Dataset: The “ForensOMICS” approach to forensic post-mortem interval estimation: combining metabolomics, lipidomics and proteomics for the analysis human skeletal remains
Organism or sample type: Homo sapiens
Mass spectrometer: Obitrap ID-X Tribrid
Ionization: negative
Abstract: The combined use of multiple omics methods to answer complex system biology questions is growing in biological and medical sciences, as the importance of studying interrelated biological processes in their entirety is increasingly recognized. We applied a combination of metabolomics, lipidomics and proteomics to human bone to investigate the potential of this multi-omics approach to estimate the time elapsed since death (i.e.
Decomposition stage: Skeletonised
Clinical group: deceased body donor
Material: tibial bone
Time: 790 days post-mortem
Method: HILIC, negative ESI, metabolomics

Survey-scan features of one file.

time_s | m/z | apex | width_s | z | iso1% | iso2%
328 | 572.466 | 4.8e4 | 7 | 1 | 45 | -
328 | 519.387 | 4.7e4 | 8 | 1 | 36 | -
328 | 1105.224 | 4.3e4 | 4 | 1 | 44 | -
328 | 472.377 | 4.0e4 | 6 | 1 | 27 | -
328 | 915.595 | 3.0e4 | 6 | 1 | 62 | -
329 | 768.524 | 3.6e4 | 7 | 1 | 48 | -
329 | 1103.225 | 3.0e4 | 5 | 1 | 68 | -
331 | 446.374 | 5.0e4 | 5 | 1 | 34 | -
331 | 537.898 | 2.5e4 | 23 | - | - | -
333 | 841.575 | 3.1e4 | 7 | 1 | 61 | -
333 | 553.329 | 3.4e4 | 41 | - | - | -
333 | 534.282 | 3.0e4 | 7 | - | - | -
333 | 688.421 | 2.5e4 | 46 | - | - | -
336 | 674.510 | 2.4e4 | 7 | - | - | -
336 | 797.397 | 2.3e4 | 28 | - | - | -
337 | 599.465 | 4.2e4 | 7 | 1 | 57 | -
337 | 431.351 | 2.5e4 | 8 | - | - | -
338 | 640.423 | 6.3e4 | 5 | 1 | 49 | -
339 | 526.446 | 1.3e5 | 6 | 1 | 42 | 10
339 | 543.436 | 7.9e4 | 6 | - | - | -
339 | 551.466 | 6.7e4 | 6 | 1 | 38 | -
339 | 516.417 | 6.6e4 | 6 | 1 | 43 | 38
339 | 405.326 | 3.2e4 | 6 | 1 | 33 | -
339 | 835.530 | 2.4e4 | 6 | - | - | -
340 | 786.840 | 2.8e4 | 51 | - | - | -
340 | 579.490 | 4.7e4 | 6 | - | - | -
340 | 544.439 | 2.9e4 | 6 | - | - | -
342 | 623.487 | 6.1e4 | 5 | - | - | -
342 | 580.863 | 2.4e4 | 37 | - | - | -
343 | 513.429 | 3.7e4 | 7 | 1 | 49 | -
343 | 645.468 | 3.4e4 | 7 | - | - | -
343 | 721.547 | 6.9e4 | 5 | 1 | 36 | -
343 | 761.535 | 3.3e4 | 8 | - | - | -
343 | 507.440 | 3.1e4 | 6 | - | - | -
343 | 685.340 | 2.4e4 | 24 | - | - | -
344 | 412.121 | 7.2e4 | 165 | - | - | -
344 | 646.854 | 3.8e4 | 22 | - | - | -
344 | 624.490 | 2.8e4 | 6 | - | - | -
346 | 569.451 | 1.0e5 | 6 | 1 | 34 | -
346 | 542.432 | 8.9e4 | 6 | - | - | -
